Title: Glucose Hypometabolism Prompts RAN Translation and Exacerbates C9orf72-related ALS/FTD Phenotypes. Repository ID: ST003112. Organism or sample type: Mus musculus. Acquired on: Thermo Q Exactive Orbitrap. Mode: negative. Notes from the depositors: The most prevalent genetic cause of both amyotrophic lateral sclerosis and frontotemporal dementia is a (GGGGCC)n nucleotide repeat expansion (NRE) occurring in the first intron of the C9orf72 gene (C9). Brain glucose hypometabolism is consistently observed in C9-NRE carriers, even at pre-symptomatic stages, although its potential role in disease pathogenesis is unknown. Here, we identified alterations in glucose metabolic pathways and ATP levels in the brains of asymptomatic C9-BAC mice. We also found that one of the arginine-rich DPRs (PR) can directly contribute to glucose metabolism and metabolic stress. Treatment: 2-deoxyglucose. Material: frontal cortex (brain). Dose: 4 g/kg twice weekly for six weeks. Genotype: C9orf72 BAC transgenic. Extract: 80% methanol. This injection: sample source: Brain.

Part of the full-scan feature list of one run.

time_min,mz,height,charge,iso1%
7.84,194.994,5.0e4,-,-
7.84,210.012,4.4e4,-,-
7.84,283.068,4.3e4,-,-
7.84,217.083,4.0e4,-,-
7.84,134.031,3.8e4,-,-
7.84,875.402,3.4e4,-,-
7.84,87.045,3.1e4,-,-
7.84,385.025,3.0e4,-,-
7.86,192.998,2.0e5,-,-
7.86,671.305,1.1e5,-,-
7.86,146.082,9.6e4,-,-
7.86,128.072,9.6e4,-,-
7.86,317.051,6.0e4,-,-
7.86,150.019,3.8e4,-,-
7.86,361.088,3.6e4,-,-
7.86,375.124,3.6e4,-,-
7.86,328.045,3.4e4,-,-
7.88,71.014,1.3e5,-,-
7.88,294.118,1.3e5,-,-
7.88,497.219,1.1e5,-,-
7.90,187.032,2.5e5,-,-
7.90,549.211,1.9e5,-,-
7.90,323.132,1.7e5,-,-
7.90,290.983,1.4e5,-,-
7.90,89.115,1.2e5,-,-
7.90,233.078,1.0e5,-,-
7.90,172.031,7.6e4,-,-
7.90,143.046,7.4e4,-,-
7.90,269.077,3.0e4,-,-
7.92,437.186,1.3e5,-,-
7.92,186.036,1.1e5,-,-
7.92,231.036,1.1e5,-,-
7.92,300.112,7.8e4,-,-
7.92,185.979,3.9e4,-,-
7.94,186.974,1.9e5,-,-
7.94,293.034,1.8e5,-,-
7.94,277.024,1.7e5,-,-
7.94,129.017,1.1e5,-,-
7.94,310.114,8.5e4,-,-
7.95,925.707,1.5e5,-,-
7.95,177.957,7.6e4,-,-
7.95,261.047,4.1e4,-,-
7.97,185.012,2.2e5,-,-
7.97,272.972,8.0e4,-,-
7.99,114.024,1.9e5,-,-
7.99,126.998,1.7e5,-,-
7.99,298.989,1.2e5,-,-
7.99,280.067,1.1e5,-,-
7.99,271.975,9.7e4,-,-
7.99,222.011,7.4e4,-,-
7.99,262.989,4.4e4,-,-
8.01,71.014,3.3e5,-,-
8.01,263.041,2.9e5,-,-
8.01,321.100,2.1e5,-,-
8.01,133.031,1.1e5,-,-
8.01,139.015,8.9e4,-,-
8.01,427.117,8.1e4,-,-
8.03,89.034,3.6e5,-,-
8.03,281.051,3.4e5,-,-
8.03,313.114,2.2e5,-,-
8.03,289.985,2.1e5,-,-
8.05,269.979,2.5e5,-,-
8.05,366.963,1.0e5,-,-
8.05,175.042,3.5e4,-,-
8.07,207.051,1.8e5,-,-
8.07,125.900,8.9e4,-,-
8.07,101.061,7.7e4,-,-
8.07,539.240,6.8e4,-,-
8.07,154.087,5.5e4,-,-
8.07,385.025,5.4e4,-,-
8.09,259.059,2.4e5,-,-
8.09,208.935,7.3e4,-,-
8.09,121.039,7.2e4,-,-
8.09,290.990,5.7e4,-,-
8.11,337.089,1.0e5,-,-
8.11,228.009,7.3e4,-,-
8.11,307.078,6.2e4,-,-
8.11,348.953,6.0e4,-,-
8.11,372.116,5.1e4,-,-
8.11,499.149,4.8e4,-,-
8.11,158.910,4.7e4,-,-
8.13,417.146,2.8e5,-,-
8.13,151.026,2.8e5,-,-
8.13,151.040,2.2e5,-,-
8.13,205.072,2.1e5,-,-
8.13,479.207,1.9e5,1,10
8.13,283.034,1.8e5,-,-
8.13,129.030,1.5e5,-,-
8.13,234.033,1.0e5,-,-
8.13,419.187,8.9e4,-,-
8.13,256.095,6.2e4,-,-
8.13,312.103,5.6e4,-,-
8.13,217.035,5.5e4,-,-
8.13,320.103,5.3e4,-,-
8.13,132.868,5.1e4,-,-
8.15,310.053,3.7e5,-,-
8.15,122.025,1.9e5,-,-
8.15,127.040,8.1e4,-,-
8.15,327.056,8.0e4,-,-
8.15,633.254,7.0e4,-,-
8.15,294.993,6.5e4,-,-
8.15,285.031,6.1e4,-,-
8.15,191.039,4.3e4,-,-
8.15,364.088,3.9e4,-,-
8.15,390.185,3.5e4,-,-
8.17,551.252,2.4e5,1,16
8.17,313.096,2.2e5,-,-
8.17,115.004,1.6e5,-,-
8.17,558.214,1.3e5,1,27
8.17,347.026,1.1e5,-,-
8.17,143.071,7.8e4,-,-
8.17,465.133,7.4e4,-,-
8.17,283.042,7.0e4,-,-
8.17,124.004,6.4e4,-,-
8.17,276.119,5.1e4,-,-
8.17,587.228,4.8e4,-,-
8.17,405.033,4.1e4,-,-
8.17,447.156,3.6e4,-,-
8.17,834.344,3.3e4,-,-
8.17,87.020,3.2e4,-,-
8.17,83.788,2.6e4,-,-
8.19,131.057,2.8e5,-,-
8.19,693.275,1.0e5,-,-
8.19,357.125,8.3e4,-,-
8.19,365.036,7.9e4,-,-
8.19,467.149,7.5e4,-,-
8.19,235.039,7.2e4,-,-
8.19,160.061,6.2e4,-,-
8.19,127.003,5.9e4,-,-
8.19,202.012,5.3e4,-,-
8.19,256.059,5.1e4,-,-
8.19,174.955,4.2e4,-,-
8.19,157.025,4.2e4,-,-
8.19,185.057,3.9e4,-,-
8.19,418.149,3.3e4,-,-
8.19,199.170,3.3e4,-,-
8.21,125.900,8.0e4,-,-
8.21,261.056,7.3e4,-,-
8.21,161.009,7.3e4,-,-
8.21,203.023,5.5e4,-,-
8.21,149.945,4.1e4,-,-
8.21,209.012,3.9e4,-,-
8.21,157.014,3.0e4,-,-
8.21,209.989,2.9e4,-,-
8.21,112.014,2.7e4,-,-
8.21,251.041,2.7e4,-,-
8.23,226.012,1.7e5,-,-
8.23,232.979,1.4e5,-,-
8.23,249.079,1.4e5,-,-
8.23,493.213,1.0e5,-,-
8.23,493.132,7.3e4,-,-
8.23,196.073,7.1e4,-,-
8.23,143.046,3.3e4,-,-
8.23,364.052,3.3e4,-,-
8.23,252.145,2.9e4,-,-
8.23,297.092,2.9e4,-,-
8.23,219.007,2.9e4,-,-
8.23,397.099,2.8e4,-,-
8.23,216.087,2.7e4,-,-
8.23,399.090,2.6e4,-,-
8.25,140.969,2.5e5,-,-
8.25,210.983,1.1e5,-,-
8.25,409.110,8.0e4,-,-
8.25,371.110,5.4e4,-,-
8.25,383.119,4.7e4,-,-
8.25,233.041,4.2e4,-,-
8.25,158.959,3.9e4,-,-
8.25,381.031,3.5e4,-,-
8.25,575.135,3.4e4,-,-
8.25,308.062,3.3e4,-,-
8.25,248.082,3.2e4,-,-
8.25,273.038,3.1e4,-,-
8.27,208.986,3.1e5,-,-
8.27,427.155,1.6e5,-,-
8.27,192.023,8.3e4,-,-
8.27,170.997,7.6e4,-,-
8.27,598.244,5.0e4,-,-
8.27,383.137,4.9e4,-,-
8.27,240.970,4.1e4,-,-
8.27,250.057,3.5e4,-,-
8.27,311.115,3.3e4,-,-
8.27,132.012,3.0e4,-,-
8.27,192.958,2.6e4,-,-
8.29,94.981,2.5e5,-,-
8.29,211.082,1.9e5,-,-
8.29,174.012,9.2e4,-,-
8.29,204.088,6.8e4,-,-
8.29,159.077,6.3e4,-,-
8.29,376.101,5.9e4,-,-
8.29,143.021,3.8e4,-,-
8.31,404.165,1.5e5,-,-
8.31,218.006,1.0e5,-,-
8.31,428.132,6.0e4,-,-
8.31,147.066,6.0e4,-,-
8.31,187.038,5.9e4,-,-
8.31,151.074,5.3e4,-,-
8.31,128.029,5.0e4,-,-
8.31,202.026,4.6e4,-,-
8.31,257.176,2.7e4,-,-
8.31,189.040,2.6e4,-,-
